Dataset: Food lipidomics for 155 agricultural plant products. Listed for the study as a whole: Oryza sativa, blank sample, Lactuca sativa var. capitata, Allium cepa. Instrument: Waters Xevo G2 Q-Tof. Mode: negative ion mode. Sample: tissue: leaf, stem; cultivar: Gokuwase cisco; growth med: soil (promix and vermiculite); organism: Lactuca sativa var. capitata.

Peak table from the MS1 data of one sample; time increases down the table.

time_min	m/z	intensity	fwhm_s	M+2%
5.59	1048.5731	1.5e2	5	-
5.60	685.6276	6.3e2	6	-
5.60	783.6095	2.2e2	4	-
5.60	137.0087	1.9e2	9	-
5.61	485.2754	2.6e2	9	-
5.62	870.6188	5.1e2	9	-
5.62	638.6100	4.4e2	2	-
5.62	989.6026	1.9e2	11	-
5.63	637.5885	5.3e2	3	-
5.63	715.6266	3.9e2	3	-
5.63	926.6970	3.3e2	7	-
5.65	858.4706	2.6e2	8	-
5.65	804.5671	1.8e2	10	-
5.65	772.6234	1.6e2	9	-
5.67	1026.7212	2.9e2	8	-
5.70	752.6344	6.6e2	8	-
5.70	756.6312	5.6e2	6	-
5.70	485.2875	3.6e2	6	-
5.70	144.8822	3.6e2	10	-
5.70	784.6327	3.0e2	5	-
5.70	976.7187	2.9e2	9	-
5.70	320.7242	1.7e2	9	-
5.72	886.6658	6.0e2	9	-
5.72	976.7399	4.4e2	9	-
5.72	110.0388	1.9e2	8	-
5.75	1052.7491	4.0e2	3	-
5.75	956.7215	2.2e2	3	-
5.76	799.6099	4.1e2	2	-
5.76	1051.7565	3.3e2	5	-
5.76	1076.7598	2.8e2	4	-
5.77	573.4972	4.2e2	6	-
5.77	1050.5590	1.5e2	4	-
5.78	1090.7134	5.2e2	4	-
5.78	901.5516	2.1e2	2	-
5.78	672.4667	1.9e2	6	-
5.78	981.7065	3.6e2	6	-
5.78	695.4620	3.2e2	2	-
5.78	954.7359	2.0e2	6	-
5.78	839.6488	1.6e2	2	-
5.79	909.6731	6.6e2	2	-
5.79	1091.7453	3.8e2	1	-
5.79	322.7116	2.5e2	5	-
5.79	495.4746	2.5e2	2	-
5.80	1125.6960	6.6e2	3	-
5.80	1008.7505	5.8e2	2	-
5.80	693.4562	5.3e2	3	-
5.80	802.5580	3.0e2	7	-
5.80	934.7126	4.1e2	3	-
5.80	912.6684	3.1e2	4	-
5.81	1075.7391	6.5e2	2	-
5.81	1007.7296	6.2e2	7	19
5.81	859.6403	5.7e2	3	-
5.81	1117.7564	4.0e2	2	-
5.81	800.6128	3.2e2	3	-
5.81	922.6165	2.5e2	1	-
5.81	868.5896	2.4e2	3	-
5.81	873.6311	3.9e2	3	-
5.81	861.6203	2.8e2	1	-
5.81	826.6211	2.8e2	4	-
5.81	556.5080	2.6e2	2	-
5.81	951.5260	2.0e2	3	-
5.81	1094.7721	1.7e2	3	-
5.82	1097.7445	4.2e2	4	-
5.82	1003.7593	4.1e2	2	-
5.82	694.4519	3.3e2	3	-
5.82	940.5297	2.4e2	3	-
5.82	123.0585	1.8e2	7	-
5.82	910.6931	1.7e2	2	-
5.82	888.6691	3.2e2	2	-
5.82	901.5395	2.8e2	1	-
5.82	940.6897	2.8e2	2	-
5.82	897.6718	4.2e2	5	-
5.82	941.6976	3.2e2	2	-
5.82	874.6326	1.9e2	2	-
5.83	1071.6961	6.3e2	3	-
5.83	1118.7489	2.6e2	2	-
5.83	320.7117	2.2e2	2	-
5.84	548.4783	4.8e2	7	-
5.84	899.6648	2.8e2	2	-
5.84	782.6042	4.9e2	6	-
5.84	699.6432	3.3e2	6	-
5.84	1123.7447	1.8e2	1	-
5.84	106.0414	1.6e2	20	-
5.85	842.5905	5.4e2	16	-
5.85	197.8098	3.1e2	3	-
5.85	951.5041	3.0e2	8	-
5.85	137.0087	2.9e2	3	-
5.85	771.6534	2.8e2	3	-
5.85	199.8021	2.8e2	3	-
5.85	841.5700	1.5e2	4	-
5.85	768.6555	6.8e2	3	-
5.85	872.6397	5.7e2	10	-
5.85	863.4786	2.1e2	2	-
5.86	868.6065	2.7e2	4	-
5.87	766.6579	6.5e2	4	-
5.87	144.8844	5.5e2	7	-
5.87	695.4776	5.3e2	2	-
5.87	800.6272	4.9e2	3	-
5.87	772.6439	4.2e2	4	-
5.87	847.6239	3.5e2	6	-
